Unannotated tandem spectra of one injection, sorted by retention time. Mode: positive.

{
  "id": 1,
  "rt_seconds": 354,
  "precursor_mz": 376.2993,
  "ms2": [[107.0477, 73], [123.0430, 999], [124.0458, 47], [149.0583, 129], [163.0746, 159], [285.1868, 44], [303.1931, 83]]
}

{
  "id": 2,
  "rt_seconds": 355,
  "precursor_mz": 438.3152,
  "ms2": [[155.0086, 60], [266.2841, 999], [267.2878, 186], [284.2943, 220], [285.2989, 50], [364.2606, 58]]
}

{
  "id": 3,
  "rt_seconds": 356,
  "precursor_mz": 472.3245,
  "ms2": [[98.9844, 229], [132.0448, 67], [135.1180, 97], [137.0946, 67], [151.0762, 92], [155.0094, 448], [165.0896, 576], [173.0188, 77], [178.0498, 610], [179.0520, 91], [189.1661, 91], [196.0602, 999], [197.0645, 108], [454.3025, 62]]
}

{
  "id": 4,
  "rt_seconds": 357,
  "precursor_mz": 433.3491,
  "ms2": [[123.0799, 245], [147.1150, 174], [159.1150, 267], [161.1317, 445], [173.1350, 182], [175.1468, 289], [189.1620, 577], [255.2087, 219], [271.2088, 299], [273.2225, 329], [283.2424, 638], [289.2164, 999], [290.2188, 194], [301.2490, 301]]
}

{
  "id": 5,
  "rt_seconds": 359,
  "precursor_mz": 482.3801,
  "ms2": [[104.1060, 547], [124.9986, 205], [165.0894, 247], [184.0734, 999], [185.0768, 70], [339.2888, 55]]
}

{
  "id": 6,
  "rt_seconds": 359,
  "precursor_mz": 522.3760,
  "ms2": [[104.1062, 147], [124.9988, 44], [184.0727, 999], [185.0760, 55]]
}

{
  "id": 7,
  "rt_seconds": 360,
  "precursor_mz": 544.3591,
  "ms2": [[104.1062, 307], [146.9819, 243], [184.0727, 49], [339.2896, 199], [340.2959, 42], [441.2370, 44], [485.2632, 999], [486.2682, 281]]
}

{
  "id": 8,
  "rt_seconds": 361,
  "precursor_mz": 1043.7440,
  "ms2": [[104.1060, 116], [184.0727, 281], [504.3429, 43], [522.3545, 999], [523.3572, 257], [524.3568, 40]]
}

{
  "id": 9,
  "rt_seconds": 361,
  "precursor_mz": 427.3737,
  "ms2": [[119.0854, 281], [133.1009, 389], [145.1019, 389], [149.0947, 999], [161.1339, 367], [173.1313, 327], [175.1488, 436], [187.1471, 254], [189.1256, 257], [189.1633, 395], [201.1648, 457], [203.1790, 234], [205.1587, 322], [215.1797, 327]]
}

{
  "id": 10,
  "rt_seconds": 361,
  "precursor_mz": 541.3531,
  "ms2": [[104.1060, 450], [144.0802, 153], [146.9810, 189], [184.0730, 109], [216.9793, 67], [240.0999, 47], [339.2888, 208], [340.2915, 43], [379.3083, 59], [441.2388, 44], [475.2093, 73], [485.2639, 999], [486.2650, 55], [504.3445, 83]]
}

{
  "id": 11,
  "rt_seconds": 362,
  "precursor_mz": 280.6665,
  "ms2": [[104.1068, 364], [112.9907, 253], [124.9980, 241], [136.9317, 148], [149.0117, 245], [154.9383, 104], [172.9510, 283], [180.9574, 77], [184.0714, 999], [190.9603, 493], [192.9531, 88], [198.9672, 66], [216.9777, 455], [228.9762, 147]]
}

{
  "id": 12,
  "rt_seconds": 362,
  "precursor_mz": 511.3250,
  "ms2": [[98.9823, 73], [155.0092, 122], [173.0211, 60], [339.2885, 999], [340.2915, 204]]
}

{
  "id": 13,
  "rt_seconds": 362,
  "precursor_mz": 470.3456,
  "ms2": [[98.9837, 760], [105.0696, 251], [109.1004, 198], [117.0678, 191], [121.0976, 155], [144.1028, 170], [145.1002, 161], [155.0090, 999], [173.0196, 237], [175.1446, 198], [189.1629, 345], [201.1629, 244], [327.2883, 877], [328.2874, 299]]
}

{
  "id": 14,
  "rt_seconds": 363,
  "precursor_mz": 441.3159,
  "ms2": [[119.0829, 712], [133.0990, 393], [137.0587, 498], [149.0940, 371], [149.1322, 377], [159.1163, 999], [165.0910, 755], [175.1471, 385], [189.1664, 511], [199.1429, 599], [201.1595, 698], [217.1558, 416], [367.2914, 531], [425.3428, 359]]
}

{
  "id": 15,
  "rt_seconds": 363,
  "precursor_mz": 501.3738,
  "ms2": [[130.9994, 75], [133.0978, 102], [180.0692, 107], [188.0695, 70], [203.1762, 89], [240.1077, 64], [441.3242, 82], [444.2475, 70], [459.2454, 94], [469.3724, 179], [476.2091, 80], [499.3797, 999]]
}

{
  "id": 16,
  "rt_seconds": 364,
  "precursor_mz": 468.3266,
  "ms2": [[85.0266, 52], [95.0834, 54], [98.9837, 323], [123.1157, 63], [149.0972, 178], [149.1328, 50], [155.0099, 612], [173.0184, 93], [175.1117, 62], [189.1253, 151], [296.2950, 207], [297.2938, 55], [327.2897, 999], [328.2918, 184]]
}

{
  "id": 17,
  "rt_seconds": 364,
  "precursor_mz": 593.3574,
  "ms2": [[180.1014, 464], [181.1054, 42], [301.1543, 999], [302.1580, 199], [308.1251, 100]]
}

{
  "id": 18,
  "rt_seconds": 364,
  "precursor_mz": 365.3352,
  "ms2": [[143.0846, 235], [169.0998, 352], [170.1086, 432], [171.1152, 371], [183.1171, 259], [184.1241, 240], [196.1248, 257], [197.1316, 217], [211.1470, 999], [237.1654, 229], [252.1857, 409], [283.2397, 472], [297.2543, 233], [309.2591, 174]]
}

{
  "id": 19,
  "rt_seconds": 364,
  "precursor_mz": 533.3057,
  "ms2": [[115.0361, 52], [135.1159, 81], [176.9901, 277], [195.0020, 999], [269.0434, 54], [339.2912, 533], [340.2921, 138], [356.2946, 51], [441.2348, 78], [459.2364, 57], [493.3347, 52], [514.4411, 77], [515.2595, 87], [515.4314, 67]]
}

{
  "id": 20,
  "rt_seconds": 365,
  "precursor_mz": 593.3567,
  "ms2": [[180.1016, 383], [181.1050, 49], [301.1550, 999], [302.1584, 205], [308.1258, 43]]
}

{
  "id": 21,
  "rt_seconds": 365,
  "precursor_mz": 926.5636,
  "ms2": [[171.1120, 227], [274.0865, 272], [313.1867, 181], [343.1436, 179], [371.1364, 897], [372.1447, 215], [456.2281, 377], [484.2180, 999], [485.2216, 369], [491.2772, 230], [597.3027, 665], [598.3051, 271], [668.3393, 351], [739.3785, 246]]
}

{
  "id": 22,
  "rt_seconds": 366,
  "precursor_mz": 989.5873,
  "ms2": [[155.0684, 87], [184.0743, 86], [308.1247, 90], [415.2384, 80], [419.2779, 563], [420.2847, 162], [517.3248, 67], [522.3521, 188], [523.3663, 63], [593.1864, 72], [593.2615, 999], [594.2637, 468], [595.2684, 67], [616.3161, 59]]
}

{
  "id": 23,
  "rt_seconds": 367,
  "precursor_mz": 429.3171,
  "ms2": [[145.1008, 142], [165.1259, 149], [173.0981, 176], [181.1202, 219], [185.1310, 301], [199.1496, 137], [211.1479, 138], [229.1583, 304], [267.1742, 448], [285.1837, 290], [315.2318, 241], [393.2790, 279], [411.2890, 999], [412.2928, 230]]
}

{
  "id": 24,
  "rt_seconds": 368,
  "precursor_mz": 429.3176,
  "ms2": [[145.1009, 186], [165.1263, 199], [173.0956, 241], [181.1205, 218], [185.1320, 283], [229.1582, 357], [267.1736, 400], [285.1859, 327], [295.2050, 188], [297.2205, 273], [315.2305, 276], [393.2780, 378], [411.2878, 999], [412.2903, 331]]
}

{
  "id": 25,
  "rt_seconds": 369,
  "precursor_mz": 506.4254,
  "ms2": [[104.0804, 44], [104.1064, 999], [105.1063, 65], [132.1008, 252], [165.0910, 40], [451.2165, 70], [503.3621, 93]]
}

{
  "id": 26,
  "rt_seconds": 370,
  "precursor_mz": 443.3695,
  "ms2": [[109.1007, 255], [119.0829, 123], [147.1160, 166], [149.0951, 255], [151.0772, 135], [163.1452, 143], [165.0888, 999], [166.0921, 125], [189.1255, 108], [191.1055, 150], [203.1059, 201], [205.1217, 389], [216.1142, 107], [425.3366, 141]]
}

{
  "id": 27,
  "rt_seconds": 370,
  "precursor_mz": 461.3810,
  "ms2": [[109.1016, 252], [135.1185, 93], [149.0936, 91], [151.0744, 203], [165.0892, 999], [166.0920, 207], [175.0730, 103], [177.0907, 177], [191.1066, 174], [203.1070, 221], [203.1449, 167], [205.1203, 218], [231.1419, 107], [431.2376, 93]]
}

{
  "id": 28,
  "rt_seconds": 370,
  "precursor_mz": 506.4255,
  "ms2": [[104.1059, 999], [105.1095, 56], [132.1008, 307]]
}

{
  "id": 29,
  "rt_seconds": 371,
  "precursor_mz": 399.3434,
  "ms2": [[95.0801, 58], [109.0645, 69], [109.1006, 82], [115.9610, 61], [116.9683, 54], [117.9595, 62], [133.9722, 112], [135.1140, 62], [137.0583, 999], [138.0630, 78], [151.0751, 66], [163.0762, 244], [177.0908, 492], [191.1051, 110]]
}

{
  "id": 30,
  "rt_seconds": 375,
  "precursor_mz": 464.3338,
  "ms2": [[136.0765, 41], [149.0961, 94], [151.0742, 48], [155.0085, 47], [189.1242, 88], [203.1424, 51], [292.2988, 999], [293.3027, 250], [310.3109, 194], [390.2743, 57], [446.3076, 58]]
}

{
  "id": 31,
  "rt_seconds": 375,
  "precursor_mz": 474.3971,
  "ms2": [[104.1056, 999], [121.1007, 103], [132.0997, 218], [147.1168, 101], [149.0953, 318], [165.0922, 66], [175.1498, 81], [177.1656, 145], [187.1474, 172], [189.1654, 202], [201.1619, 131], [203.1791, 103], [205.1592, 228], [221.1883, 62]]
}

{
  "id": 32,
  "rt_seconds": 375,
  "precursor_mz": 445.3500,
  "ms2": [[107.0870, 83], [135.1131, 57], [149.0984, 81], [150.0974, 68], [151.0752, 999], [152.0767, 90], [165.0895, 80], [173.0922, 51], [177.0897, 113], [189.1244, 99], [191.1051, 356], [196.0587, 95], [203.1777, 57], [337.2023, 51]]
}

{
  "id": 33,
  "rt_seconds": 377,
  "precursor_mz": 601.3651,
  "ms2": [[155.0103, 114], [267.2710, 42], [341.3030, 999], [342.3066, 236]]
}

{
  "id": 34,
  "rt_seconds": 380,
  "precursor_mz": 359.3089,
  "ms2": [[93.0694, 274], [95.0849, 560], [107.0847, 806], [109.0999, 562], [121.1004, 815], [133.0994, 308], [135.1163, 999], [147.1165, 378], [149.1326, 718], [161.1310, 237], [163.1478, 338], [177.1272, 214], [195.1379, 221], [203.1788, 215]]
}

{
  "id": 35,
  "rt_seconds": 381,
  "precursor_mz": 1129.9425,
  "ms2": [[177.1647, 41], [191.1778, 40], [195.1390, 59], [209.1531, 51], [245.2255, 45], [249.1859, 75], [263.2015, 49], [323.2725, 125], [324.2773, 40], [341.2827, 221], [342.2874, 68], [359.2945, 999], [360.2977, 226]]
}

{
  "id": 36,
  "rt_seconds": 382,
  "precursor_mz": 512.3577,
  "ms2": [[107.0839, 383], [109.0994, 277], [121.1008, 331], [135.1161, 516], [136.0378, 415], [149.1320, 479], [154.0484, 487], [177.1264, 391], [184.0713, 553], [236.0934, 558], [323.2722, 460], [341.2825, 999], [494.3274, 628], [495.3205, 341]]
}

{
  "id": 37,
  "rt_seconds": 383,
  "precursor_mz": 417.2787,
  "ms2": [[95.0832, 177], [107.0848, 211], [135.1161, 325], [137.0583, 800], [147.1169, 295], [159.1163, 223], [161.1345, 348], [163.0744, 302], [177.0897, 999], [191.1059, 389], [315.2296, 371], [341.2840, 219], [357.2354, 173], [370.3113, 453]]
}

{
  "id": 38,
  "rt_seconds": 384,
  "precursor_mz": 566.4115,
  "ms2": [[165.0906, 999], [166.0945, 109], [205.1218, 72], [359.2935, 54], [427.3555, 101], [428.3615, 53]]
}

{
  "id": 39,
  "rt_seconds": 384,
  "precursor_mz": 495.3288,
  "ms2": [[98.9829, 544], [155.0091, 999], [156.0118, 44], [173.0216, 95], [229.0477, 60], [353.3029, 118], [433.2625, 43]]
}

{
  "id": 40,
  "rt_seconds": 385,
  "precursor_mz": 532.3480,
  "ms2": [[95.0837, 54], [109.0988, 46], [162.0572, 45], [166.0508, 100], [242.1138, 98], [255.1501, 49], [256.1625, 50], [260.1255, 61], [354.2454, 323], [355.2435, 55], [372.2545, 999], [373.2545, 227]]
}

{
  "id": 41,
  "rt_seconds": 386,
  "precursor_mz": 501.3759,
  "ms2": [[123.0569, 48], [151.0729, 49], [188.0772, 64], [246.9881, 55], [317.2566, 46], [327.2874, 133], [335.2562, 166], [337.2695, 255], [338.2697, 74], [347.2488, 57], [433.2653, 66], [483.3392, 86], [498.3553, 48], [499.3359, 999]]
}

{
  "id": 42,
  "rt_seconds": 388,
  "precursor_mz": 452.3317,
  "ms2": [[125.0565, 45], [128.1061, 129], [137.0573, 137], [159.1135, 47], [174.1109, 59], [177.0879, 99], [280.2997, 999], [281.3024, 211], [298.3138, 224], [299.3138, 77], [378.2812, 52]]
}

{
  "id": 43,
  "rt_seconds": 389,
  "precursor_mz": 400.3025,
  "ms2": [[123.0423, 721], [131.0480, 158], [137.0593, 999], [145.1010, 156], [147.1173, 193], [149.0582, 159], [151.0714, 359], [159.1149, 150], [163.0737, 291], [176.0801, 170], [177.0922, 826], [189.0901, 150], [205.1217, 152], [213.1599, 162]]
}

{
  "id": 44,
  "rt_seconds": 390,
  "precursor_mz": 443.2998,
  "ms2": [[81.0698, 120], [85.0263, 143], [109.1024, 101], [135.0802, 151], [149.0945, 957], [149.1269, 105], [151.0746, 999], [157.0995, 122], [165.0918, 346], [175.1117, 115], [189.0938, 119], [191.1062, 111], [203.1472, 96], [205.1170, 121]]
}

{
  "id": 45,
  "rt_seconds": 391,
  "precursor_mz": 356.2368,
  "ms2": [[103.0515, 95], [131.0481, 189], [135.0428, 999], [136.0445, 109], [161.0618, 48], [185.0598, 66], [187.0760, 42]]
}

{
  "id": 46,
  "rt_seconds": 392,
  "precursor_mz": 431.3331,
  "ms2": [[121.0640, 305], [139.0750, 737], [149.1326, 193], [157.0999, 414], [161.1327, 375], [169.1029, 201], [251.1785, 999], [253.1929, 217], [255.2058, 224], [269.1889, 756], [270.1876, 200], [271.2047, 343], [273.2195, 352], [287.2002, 998]]
}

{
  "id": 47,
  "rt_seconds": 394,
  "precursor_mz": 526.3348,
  "ms2": [[98.9825, 64], [155.0098, 141], [173.0202, 113], [341.3039, 999], [342.3083, 258], [354.2982, 91]]
}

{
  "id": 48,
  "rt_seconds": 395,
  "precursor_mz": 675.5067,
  "ms2": [[180.1099, 58], [264.2693, 59], [345.2181, 40], [347.1647, 109], [347.2538, 101], [348.2623, 57], [349.2363, 999], [350.2362, 261], [351.2474, 42], [363.2197, 59], [673.4521, 53]]
}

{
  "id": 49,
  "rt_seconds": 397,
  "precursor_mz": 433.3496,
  "ms2": [[145.1004, 66], [147.1140, 79], [159.1174, 84], [161.1320, 581], [162.1338, 85], [192.0999, 50], [255.2115, 505], [256.2147, 122], [273.2207, 999], [274.2240, 188], [357.2795, 54], [370.3503, 83], [414.3396, 58], [415.3229, 133]]
}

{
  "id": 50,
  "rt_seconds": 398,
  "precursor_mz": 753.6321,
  "ms2": [[135.1153, 70], [149.1315, 122], [163.1476, 82], [177.1625, 70], [181.1222, 49], [195.1374, 125], [209.1528, 69], [245.2260, 50], [249.1843, 95], [263.2006, 80], [323.2729, 126], [341.2831, 176], [359.2939, 999], [360.2973, 270]]
}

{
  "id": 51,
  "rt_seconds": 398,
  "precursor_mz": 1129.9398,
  "ms2": [[323.2723, 46], [341.2830, 136], [359.2933, 999], [360.2967, 249]]
}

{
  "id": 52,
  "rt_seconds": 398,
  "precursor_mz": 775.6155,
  "ms2": [[359.2930, 133], [399.2866, 999], [400.2900, 292], [401.2914, 40]]
}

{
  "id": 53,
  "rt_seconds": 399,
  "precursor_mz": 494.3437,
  "ms2": [[93.0698, 43], [95.0814, 59], [98.9832, 375], [109.0976, 61], [149.1319, 58], [155.0104, 999], [165.0903, 54], [173.0166, 47], [184.0732, 56], [322.3130, 145], [331.0815, 78], [353.3046, 733], [354.3101, 189], [451.2701, 44]]
}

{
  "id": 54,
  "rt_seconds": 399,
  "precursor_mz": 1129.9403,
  "ms2": [[323.2733, 57], [341.2837, 158], [359.2943, 999], [360.2974, 278]]
}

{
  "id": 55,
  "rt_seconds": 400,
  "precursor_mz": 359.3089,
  "ms2": [[93.0687, 214], [95.0841, 366], [107.0840, 651], [109.0999, 468], [121.0995, 569], [133.1004, 255], [135.1158, 999], [147.1157, 280], [149.1319, 727], [161.1315, 227], [163.1475, 350], [177.1267, 189], [189.1638, 234], [195.1369, 222]]
}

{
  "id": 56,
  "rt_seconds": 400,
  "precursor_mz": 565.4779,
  "ms2": [[121.1009, 110], [135.1152, 254], [149.1320, 331], [163.1476, 240], [177.1641, 145], [181.1227, 121], [195.1373, 269], [209.1533, 127], [249.1842, 181], [263.1989, 121], [323.2725, 213], [341.2828, 189], [359.2922, 999], [360.2958, 271]]
}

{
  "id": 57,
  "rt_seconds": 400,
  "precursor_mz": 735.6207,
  "ms2": [[135.1156, 72], [149.1305, 156], [163.1463, 139], [177.1640, 111], [195.1371, 224], [209.1515, 81], [217.1938, 75], [223.1678, 80], [249.1850, 125], [263.1984, 115], [323.2721, 265], [341.2848, 162], [359.2942, 999], [360.2959, 200]]
}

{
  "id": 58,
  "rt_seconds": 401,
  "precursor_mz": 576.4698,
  "ms2": [[135.1168, 137], [149.1311, 197], [163.1475, 204], [189.1623, 156], [195.1394, 127], [209.1518, 205], [217.1906, 123], [249.1786, 198], [359.2954, 549], [360.2983, 226], [381.2740, 144], [399.2868, 999], [400.2976, 178], [482.2895, 187]]
}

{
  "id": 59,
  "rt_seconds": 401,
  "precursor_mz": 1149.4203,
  "ms2": [[341.2840, 77], [357.2751, 71], [359.2933, 890], [360.2972, 231], [399.2871, 999], [400.2897, 186], [755.5298, 275], [756.5306, 113], [757.5391, 48], [773.5371, 144], [774.5462, 81], [775.5468, 47], [791.5522, 49], [1113.8087, 53]]
}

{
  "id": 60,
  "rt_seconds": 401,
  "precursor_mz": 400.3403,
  "ms2": [[95.0835, 318], [107.0842, 429], [109.0992, 378], [121.0995, 531], [133.0997, 267], [135.1158, 999], [149.1321, 669], [161.1309, 273], [163.1477, 419], [187.1484, 294], [195.1387, 315], [213.1651, 233], [323.2721, 471], [359.2928, 453]]
}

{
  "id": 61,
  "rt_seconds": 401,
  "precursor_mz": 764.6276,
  "ms2": [[135.1134, 140], [149.1319, 162], [163.1476, 116], [184.0720, 101], [195.1338, 144], [203.1803, 154], [335.2542, 104], [341.2764, 109], [359.2925, 816], [360.2993, 215], [381.2667, 143], [399.2841, 999], [400.2892, 398], [437.1974, 147]]
}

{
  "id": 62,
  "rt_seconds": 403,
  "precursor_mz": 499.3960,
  "ms2": [[104.1032, 93], [109.1036, 82], [155.0071, 143], [156.0662, 121], [184.0755, 172], [201.1045, 84], [227.1059, 97], [415.2511, 143], [433.2609, 351], [451.2734, 535], [452.2859, 85], [469.3619, 999], [470.3722, 535], [497.3633, 380]]
}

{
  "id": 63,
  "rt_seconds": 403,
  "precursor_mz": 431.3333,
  "ms2": [[147.1156, 310], [149.0943, 295], [151.0749, 295], [159.1155, 256], [161.1317, 385], [173.1313, 333], [187.1457, 314], [255.2105, 847], [273.2202, 999], [281.2267, 248], [299.2373, 641], [395.2917, 358], [413.3032, 371], [429.3173, 712]]
}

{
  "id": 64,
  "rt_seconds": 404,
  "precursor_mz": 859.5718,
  "ms2": [[173.0829, 96], [175.1497, 89], [293.0209, 105], [300.2517, 95], [324.2793, 95], [341.2827, 133], [429.3159, 999], [430.3161, 272], [431.3102, 257], [456.3056, 86], [475.2715, 85], [494.3253, 463], [495.3318, 94], [534.3120, 216]]
}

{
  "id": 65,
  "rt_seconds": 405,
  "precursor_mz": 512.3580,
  "ms2": [[121.1002, 197], [135.1160, 340], [136.0387, 222], [149.1316, 261], [154.0494, 297], [163.1473, 192], [177.1275, 411], [177.1631, 181], [191.1425, 240], [236.0911, 505], [323.2738, 463], [341.2840, 592], [494.3253, 999], [495.3297, 303]]
}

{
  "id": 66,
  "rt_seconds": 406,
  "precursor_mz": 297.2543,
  "ms2": [[81.0699, 164], [91.0528, 140], [95.0814, 324], [97.0998, 137], [105.0689, 376], [107.0866, 292], [109.1010, 222], [119.0842, 287], [131.0843, 355], [135.1153, 175], [147.1170, 999], [158.1876, 128], [159.1165, 200], [165.1299, 191]]
}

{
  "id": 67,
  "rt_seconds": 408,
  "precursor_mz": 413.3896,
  "ms2": [[84.0797, 95], [107.0842, 49], [109.0989, 54], [130.0846, 95], [147.1120, 131], [151.0740, 999], [152.0771, 41], [163.1084, 42], [165.0938, 60], [176.0848, 48], [177.0881, 147], [191.1066, 494], [205.1230, 159], [353.2035, 84]]
}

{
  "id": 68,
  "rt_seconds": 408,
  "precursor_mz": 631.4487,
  "ms2": [[253.1094, 90], [259.1202, 49], [269.1051, 54], [271.1218, 173], [319.2261, 135], [334.2697, 42], [335.1863, 122], [335.2592, 45], [336.1887, 41], [353.1987, 999], [354.2018, 193], [371.2088, 202]]
}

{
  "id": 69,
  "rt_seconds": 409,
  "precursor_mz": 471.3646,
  "ms2": [[96.0498, 180], [133.1024, 250], [152.0693, 836], [159.1199, 222], [161.1320, 366], [165.0936, 496], [196.0601, 235], [201.1653, 205], [291.2327, 195], [304.1517, 197], [321.2730, 999], [322.2874, 372], [407.1965, 177], [469.2458, 170]]
}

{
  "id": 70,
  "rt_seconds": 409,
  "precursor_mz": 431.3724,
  "ms2": [[147.1165, 99], [151.0745, 999], [152.0798, 79], [161.1326, 495], [162.1342, 68], [177.0901, 78], [191.1057, 259], [192.1097, 58], [205.1212, 161], [253.1937, 179], [255.2088, 56], [271.2052, 241], [289.2159, 729], [290.2214, 107]]
}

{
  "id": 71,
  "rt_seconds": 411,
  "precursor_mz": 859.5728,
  "ms2": [[414.2905, 984], [856.5754, 999]]
}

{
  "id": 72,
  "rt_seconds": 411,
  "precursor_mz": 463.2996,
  "ms2": [[123.0819, 171], [147.0830, 107], [149.0948, 999], [150.1006, 134], [151.0743, 286], [165.0887, 386], [191.1013, 168], [205.1199, 109], [243.1139, 106], [271.1458, 110], [287.1423, 129], [375.2010, 108], [403.2809, 103], [463.2980, 468]]
}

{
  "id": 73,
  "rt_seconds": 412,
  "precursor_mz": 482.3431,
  "ms2": [[95.0842, 59], [98.9818, 109], [155.0090, 145], [163.1469, 48], [173.1308, 144], [185.1321, 51], [187.1487, 188], [191.1783, 110], [233.1571, 63], [247.1706, 95], [310.3110, 184], [341.2573, 50], [341.3038, 999], [342.3062, 234]]
}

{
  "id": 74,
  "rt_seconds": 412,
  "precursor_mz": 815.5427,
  "ms2": [[161.1320, 328], [271.2006, 309], [397.2717, 405], [415.2802, 389], [552.5321, 999], [553.5388, 506], [813.5085, 326]]
}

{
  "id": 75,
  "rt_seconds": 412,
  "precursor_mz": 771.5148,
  "ms2": [[137.0607, 124], [165.0949, 122], [167.0656, 210], [184.0723, 205], [391.2430, 220], [397.2695, 999], [398.2715, 382], [415.2796, 876], [416.2870, 192], [445.3553, 156], [471.2712, 159], [477.3379, 138], [576.4026, 170], [623.4105, 617]]
}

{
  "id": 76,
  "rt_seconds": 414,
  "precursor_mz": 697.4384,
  "ms2": [[319.2168, 311], [321.2255, 166], [323.2541, 999], [324.2516, 164], [345.1576, 158], [353.2120, 163], [391.2451, 252], [397.2652, 244], [449.2042, 208], [449.2603, 342], [524.4918, 453], [639.4086, 497], [640.4294, 358], [695.4713, 228]]
}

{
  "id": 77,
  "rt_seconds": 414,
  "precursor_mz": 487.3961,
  "ms2": [[162.0858, 76], [164.0361, 142], [166.0529, 101], [171.1156, 81], [232.0607, 446], [233.0632, 74], [250.0711, 999], [251.0719, 264], [352.2146, 81], [449.2592, 191], [464.2188, 113], [484.3280, 81], [485.3278, 154], [485.3512, 143]]
}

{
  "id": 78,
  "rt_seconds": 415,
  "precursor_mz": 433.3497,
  "ms2": [[145.1009, 46], [147.1161, 123], [159.1155, 57], [161.1317, 122], [173.1321, 67], [255.2105, 999], [256.2127, 177], [273.2209, 687], [274.2243, 153], [357.2772, 47], [415.3188, 137]]
}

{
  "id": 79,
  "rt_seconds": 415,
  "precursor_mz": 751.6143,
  "ms2": [[135.1153, 57], [147.1152, 42], [161.1321, 73], [175.1470, 43], [321.2571, 58], [339.2688, 296], [340.2724, 88], [357.2793, 999], [358.2828, 280], [359.2874, 55], [375.2896, 142], [376.2933, 45]]
}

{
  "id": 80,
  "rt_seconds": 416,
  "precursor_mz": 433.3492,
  "ms2": [[145.1002, 47], [147.1156, 119], [151.0739, 49], [159.1159, 75], [161.1316, 146], [173.1318, 84], [255.2103, 999], [256.2136, 192], [273.2212, 729], [274.2236, 157], [357.2795, 61], [415.3196, 116]]
}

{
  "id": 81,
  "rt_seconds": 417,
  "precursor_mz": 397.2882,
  "ms2": [[109.1003, 689], [117.0676, 419], [119.0836, 999], [133.9695, 506], [145.1039, 707], [149.1296, 781], [161.1318, 410], [177.0990, 510], [189.1631, 571], [191.1046, 436], [195.1377, 410], [227.1791, 410], [258.0376, 537], [283.2608, 519]]
}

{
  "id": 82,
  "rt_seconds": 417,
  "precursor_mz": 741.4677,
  "ms2": [[683.4301, 999]]
}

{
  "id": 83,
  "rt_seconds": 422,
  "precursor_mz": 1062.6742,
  "ms2": [[104.1050, 963], [173.0762, 201], [184.0751, 228], [399.1738, 209], [524.3748, 999], [525.3771, 390], [546.3529, 466], [619.2710, 378]]
}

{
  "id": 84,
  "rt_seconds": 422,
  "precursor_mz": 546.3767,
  "ms2": [[104.1048, 235], [121.0646, 86], [134.0908, 89], [146.9789, 183], [149.1401, 86], [163.1130, 82], [165.0938, 127], [247.2033, 124], [307.1953, 85], [341.3069, 234], [487.2295, 90], [487.2813, 999], [488.2791, 316], [544.3633, 85]]
}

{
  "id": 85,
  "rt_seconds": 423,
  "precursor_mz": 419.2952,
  "ms2": [[108.0434, 138], [136.0379, 999], [152.0338, 318], [154.0472, 144], [180.0307, 129], [204.0631, 234], [218.0789, 148], [222.0764, 121], [232.0959, 276], [236.0929, 185], [264.1209, 120], [293.1384, 116], [339.2212, 160], [400.2887, 167]]
}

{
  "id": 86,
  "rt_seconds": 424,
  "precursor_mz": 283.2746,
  "ms2": [[91.0532, 163], [93.0684, 506], [95.0839, 542], [97.0639, 427], [97.0993, 300], [107.0846, 999], [109.0995, 388], [111.0792, 317], [121.0998, 810], [125.0956, 164], [135.1155, 577], [139.1109, 201], [149.1319, 439], [163.1477, 191]]
}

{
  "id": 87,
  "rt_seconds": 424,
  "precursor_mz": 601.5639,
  "ms2": [[135.1158, 158], [139.1109, 150], [149.1318, 188], [153.1266, 163], [163.1474, 172], [167.1424, 144], [177.1630, 160], [181.1579, 153], [195.1740, 142], [247.2414, 735], [248.2450, 159], [265.2519, 999], [266.2556, 200], [283.2622, 660]]
}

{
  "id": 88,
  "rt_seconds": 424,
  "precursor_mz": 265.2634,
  "ms2": [[81.0698, 170], [91.0549, 190], [93.0690, 426], [95.0842, 999], [97.0640, 198], [107.0837, 809], [109.1003, 600], [121.1009, 945], [135.1161, 865], [149.1327, 394], [163.1477, 229], [177.1618, 160], [191.1833, 175], [247.2417, 246]]
}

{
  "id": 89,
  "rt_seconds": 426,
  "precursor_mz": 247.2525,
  "ms2": [[81.0673, 115], [91.0531, 380], [93.0684, 692], [95.0847, 342], [105.0692, 130], [107.0847, 999], [108.0890, 162], [109.1007, 197], [121.1002, 909], [135.1146, 534], [147.1129, 153], [149.1305, 412], [163.1469, 165], [177.1682, 118]]
}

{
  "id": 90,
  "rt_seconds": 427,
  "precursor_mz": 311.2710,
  "ms2": [[79.0523, 197], [81.0708, 150], [91.0532, 138], [93.0675, 270], [95.0845, 999], [96.0822, 124], [107.0856, 430], [109.0993, 495], [119.0859, 117], [121.1013, 212], [123.1164, 200], [133.0970, 62], [135.1162, 223], [292.2591, 122]]
}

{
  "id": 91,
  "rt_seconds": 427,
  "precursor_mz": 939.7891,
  "ms2": [[339.2194, 113], [357.2301, 464], [358.2337, 82], [375.2407, 189], [639.4842, 999], [640.4878, 386], [641.4904, 81]]
}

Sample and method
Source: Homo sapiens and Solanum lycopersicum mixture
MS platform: maXis
Study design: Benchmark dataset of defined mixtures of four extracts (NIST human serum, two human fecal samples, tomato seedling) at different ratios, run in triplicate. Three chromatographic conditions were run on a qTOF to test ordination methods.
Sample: extract: 70/30 methanol/water, SPE Oasis HLB; serum percent: 0; material: mixture of human serum (NIST SRM 1950), human fecal extracts and tomato seedling extract
Data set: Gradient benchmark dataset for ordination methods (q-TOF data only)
